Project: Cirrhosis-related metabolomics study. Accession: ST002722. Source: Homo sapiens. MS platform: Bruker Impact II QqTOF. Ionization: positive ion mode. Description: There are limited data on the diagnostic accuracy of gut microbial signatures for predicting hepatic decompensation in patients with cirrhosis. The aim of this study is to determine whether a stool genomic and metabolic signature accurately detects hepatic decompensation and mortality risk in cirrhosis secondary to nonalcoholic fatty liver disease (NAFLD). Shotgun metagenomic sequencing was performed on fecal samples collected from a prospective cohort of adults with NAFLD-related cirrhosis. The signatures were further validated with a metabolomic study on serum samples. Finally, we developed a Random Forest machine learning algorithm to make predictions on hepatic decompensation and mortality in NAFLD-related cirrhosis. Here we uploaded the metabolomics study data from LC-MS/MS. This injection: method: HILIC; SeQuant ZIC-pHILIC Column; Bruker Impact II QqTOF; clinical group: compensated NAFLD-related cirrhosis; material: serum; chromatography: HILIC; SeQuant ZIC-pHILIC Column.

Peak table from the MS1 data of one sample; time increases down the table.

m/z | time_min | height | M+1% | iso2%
311.202 | 16.25 | 4.2e2 | - | -
480.279 | 16.25 | 5.2e2 | - | -
114.066 | 16.28 | 2.0e3 | - | -
245.080 | 16.28 | 5.5e2 | - | -
170.094 | 16.28 | 7.6e2 | - | -
177.006 | 16.29 | 5.9e2 | - | -
102.091 | 16.31 | 9.0e2 | - | -
112.076 | 16.31 | 5.7e2 | - | -
264.218 | 16.31 | 5.2e2 | - | -
337.173 | 16.39 | 2.3e3 | - | -
175.026 | 16.39 | 7.7e2 | - | -
191.074 | 16.39 | 4.2e2 | - | -
158.995 | 16.41 | 6.0e2 | - | -
155.972 | 16.41 | 5.2e2 | - | -
315.232 | 16.43 | 7.2e2 | - | -
148.059 | 16.46 | 5.8e2 | - | -
338.176 | 16.48 | 5.3e2 | - | -
279.202 | 16.54 | 1.5e3 | - | -
155.078 | 16.56 | 2.5e3 | - | -
329.211 | 16.63 | 4.0e2 | - | -
177.006 | 16.66 | 4.3e2 | - | -
116.089 | 16.67 | 1.1e3 | - | -
119.089 | 16.72 | 6.9e2 | - | -
177.060 | 16.74 | 5.5e2 | - | -
81.031 | 16.78 | 4.7e2 | - | -
264.216 | 16.79 | 5.3e2 | - | -
217.037 | 16.82 | 6.1e2 | - | -
311.199 | 16.83 | 8.0e2 | - | -
315.231 | 16.83 | 6.4e2 | - | -
158.995 | 16.83 | 6.4e2 | - | -
329.212 | 16.85 | 4.5e2 | - | -
116.985 | 16.86 | 5.8e2 | - | -
307.208 | 16.87 | 5.0e2 | - | -
83.022 | 16.89 | 1.8e3 | - | -
140.068 | 16.89 | 4.1e2 | - | -
315.235 | 16.95 | 5.6e2 | - | -
349.230 | 16.95 | 2.5e3 | - | -
545.325 | 17.00 | 1.3e3 | - | -
127.097 | 17.00 | 1.0e3 | - | -
567.305 | 17.00 | 5.9e2 | - | -
292.198 | 17.01 | 1.8e3 | - | -
158.091 | 17.01 | 1.2e3 | - | -
82.026 | 17.01 | 9.0e2 | - | -
350.233 | 17.01 | 7.1e2 | - | -
140.067 | 17.05 | 2.0e3 | - | -
393.193 | 17.05 | 1.5e3 | - | -
404.974 | 17.10 | 2.3e3 | - | -
533.078 | 17.10 | 1.8e3 | - | -
369.074 | 17.10 | 1.6e3 | - | -
240.967 | 17.10 | 1.5e3 | - | -
451.075 | 17.10 | 1.1e3 | - | -
344.985 | 17.10 | 7.8e2 | - | -
262.981 | 17.10 | 6.1e2 | - | -
568.979 | 17.16 | 2.7e3 | - | -
650.983 | 17.16 | 2.5e3 | - | -
814.986 | 17.16 | 2.3e3 | - | -
896.985 | 17.16 | 1.7e3 | - | -
698.992 | 17.16 | 1.6e3 | - | -
739.995 | 17.16 | 1.5e3 | - | -
615.081 | 17.16 | 1.5e3 | - | -
138.052 | 17.16 | 1.1e3 | - | -
722.046 | 17.16 | 9.8e2 | - | -
733.993 | 17.16 | 5.2e2 | - | -
623.997 | 17.21 | 1.7e3 | - | -
711.102 | 17.21 | 1.5e3 | - | -
654.061 | 17.21 | 1.3e3 | - | -
688.054 | 17.21 | 1.2e3 | - | -
793.103 | 17.21 | 1.1e3 | - | -
945.002 | 17.21 | 8.7e2 | - | -
128.953 | 17.21 | 6.6e2 | - | -
177.060 | 17.21 | 5.3e2 | - | -
829.506 | 17.26 | 2.1e3 | - | -
788.504 | 17.26 | 1.9e3 | - | -
695.058 | 17.26 | 1.4e3 | - | -
736.060 | 17.26 | 1.4e3 | - | -
613.055 | 17.26 | 1.3e3 | - | -
706.501 | 17.26 | 1.3e3 | - | -
770.053 | 17.26 | 1.2e3 | - | -
777.059 | 17.26 | 1.2e3 | - | -
657.993 | 17.26 | 8.1e2 | - | -
900.064 | 17.26 | 6.4e2 | - | -
531.049 | 17.26 | 5.2e2 | - | -
859.063 | 17.31 | 6.8e2 | - | -
934.059 | 17.31 | 4.9e2 | - | -
631.506 | 17.36 | 2.4e3 | - | -
818.055 | 17.36 | 9.9e2 | - | -
970.350 | 17.36 | 9.5e2 | - | -
998.018 | 17.36 | 8.1e2 | - | -
861.342 | 17.36 | 6.2e2 | - | -
244.954 | 17.36 | 6.0e2 | - | -
666.998 | 17.41 | 1.3e3 | - | -
952.516 | 17.41 | 1.3e3 | 107 | -
978.993 | 17.41 | 9.3e2 | - | -
943.015 | 17.41 | 8.7e2 | - | -
268.910 | 17.41 | 7.9e2 | - | -
228.983 | 17.41 | 6.6e2 | - | -
508.991 | 17.41 | 5.9e2 | - | -
543.982 | 17.41 | 5.5e2 | - | -
789.989 | 17.41 | 5.4e2 | - | -
707.988 | 17.41 | 5.3e2 | - | -
952.010 | 17.46 | 2.5e3 | - | -
870.508 | 17.46 | 1.7e3 | - | -
920.355 | 17.46 | 1.5e3 | - | -
815.684 | 17.46 | 1.3e3 | - | -
283.013 | 17.46 | 1.2e3 | - | -
682.017 | 17.46 | 1.2e3 | - | -
811.016 | 17.46 | 1.1e3 | - | -
1002.687 | 17.46 | 1.1e3 | - | -
639.516 | 17.46 | 8.9e2 | - | -
878.520 | 17.46 | 7.8e2 | - | -
811.348 | 17.46 | 7.2e2 | - | -
833.683 | 17.46 | 6.5e2 | - | -
549.001 | 17.46 | 6.0e2 | - | -
916.345 | 17.46 | 5.0e2 | - | -
590.003 | 17.51 | 2.4e3 | - | -
947.689 | 17.51 | 1.7e3 | - | -
925.360 | 17.51 | 1.7e3 | - | -
975.028 | 17.51 | 1.6e3 | 30 | -
205.005 | 17.51 | 1.5e3 | - | -
866.018 | 17.51 | 1.0e3 | - | -
997.682 | 17.51 | 9.8e2 | - | -
788.354 | 17.51 | 8.0e2 | - | -
269.208 | 17.51 | 7.6e2 | - | -
866.353 | 17.51 | 6.9e2 | - | -
447.021 | 17.51 | 6.7e2 | - | -
433.161 | 17.51 | 6.3e2 | - | -
201.009 | 17.51 | 5.7e2 | - | -
611.023 | 17.51 | 5.1e2 | - | -
474.006 | 17.51 | 5.0e2 | - | -
186.976 | 17.56 | 2.2e3 | - | -
893.017 | 17.56 | 1.7e3 | 86 | -
975.019 | 17.56 | 1.5e3 | 90 | -
979.696 | 17.56 | 1.4e3 | 137 | -
838.350 | 17.56 | 1.3e3 | - | -
925.695 | 17.56 | 1.1e3 | - | -
838.682 | 17.56 | 8.5e2 | - | -
515.175 | 17.56 | 7.7e2 | - | -
897.690 | 17.61 | 2.5e3 | 83 | -
104.980 | 17.61 | 2.2e3 | - | -
556.009 | 17.61 | 2.0e3 | 39 | -
952.358 | 17.61 | 2.0e3 | 89 | -
920.684 | 17.61 | 1.7e3 | - | -
518.015 | 17.61 | 1.6e3 | - | -
843.356 | 17.61 | 1.5e3 | - | -
1002.350 | 17.61 | 1.2e3 | 54 | -
269.122 | 17.61 | 1.1e3 | - | -
921.019 | 17.61 | 9.4e2 | - | -
1003.028 | 17.61 | 8.5e2 | - | -
529.023 | 17.61 | 8.3e2 | - | -
919.517 | 17.61 | 7.4e2 | - | -
625.986 | 17.61 | 6.4e2 | - | -
83.047 | 17.61 | 6.1e2 | - | -
679.206 | 17.61 | 6.0e2 | - | -
839.018 | 17.61 | 5.5e2 | - | -
761.218 | 17.61 | 4.4e2 | - | -
870.355 | 17.66 | 1.8e3 | 82 | -
865.683 | 17.66 | 1.5e3 | - | -
948.020 | 17.66 | 1.4e3 | - | -
993.513 | 17.66 | 1.2e3 | - | -
888.348 | 17.66 | 1.0e3 | - | -
948.353 | 17.66 | 9.4e2 | - | -
665.502 | 17.66 | 8.0e2 | - | -
970.686 | 17.66 | 7.6e2 | - | -
995.005 | 17.66 | 5.5e2 | - | -
943.684 | 17.66 | 4.8e2 | - | -
911.507 | 17.71 | 1.5e3 | 136 | -
915.683 | 17.71 | 9.6e2 | 113 | -
146.017 | 17.71 | 9.1e2 | - | -
163.033 | 17.71 | 7.8e2 | - | -
888.680 | 17.71 | 7.6e2 | - | -
783.683 | 17.71 | 5.7e2 | - | -
165.012 | 17.76 | 1.2e3 | - | -
861.012 | 17.76 | 9.5e2 | - | -
590.503 | 17.81 | 8.2e2 | - | -
590.997 | 17.81 | 8.0e2 | - | -
714.513 | 17.81 | 7.4e2 | - | -
979.005 | 17.81 | 6.5e2 | - | -
82.035 | 17.86 | 7.4e2 | - | -
885.507 | 17.86 | 6.3e2 | - | -
262.981 | 17.86 | 5.9e2 | - | -
769.005 | 17.91 | 1.7e3 | - | -
851.010 | 17.91 | 1.4e3 | 55 | -
821.991 | 17.91 | 8.4e2 | 75 | -
687.506 | 17.91 | 7.3e2 | - | -
728.002 | 17.95 | 1.8e3 | - | -
645.998 | 17.95 | 1.8e3 | - | -
810.004 | 17.95 | 1.7e3 | - | -
638.996 | 17.95 | 1.7e3 | - | -
762.500 | 17.95 | 1.2e3 | - | -
892.010 | 17.95 | 1.1e3 | - | -
721.497 | 17.95 | 9.6e2 | - | -
604.996 | 17.95 | 9.5e2 | - | -
896.994 | 17.95 | 9.1e2 | - | -
940.997 | 18.00 | 1.8e3 | 34 | -
728.989 | 18.00 | 1.7e3 | - | -
769.984 | 18.00 | 1.6e3 | - | -
672.989 | 18.00 | 1.3e3 | - | -
803.989 | 18.00 | 1.2e3 | - | -
818.976 | 18.00 | 1.1e3 | - | -
784.978 | 18.00 | 5.0e2 | - | -
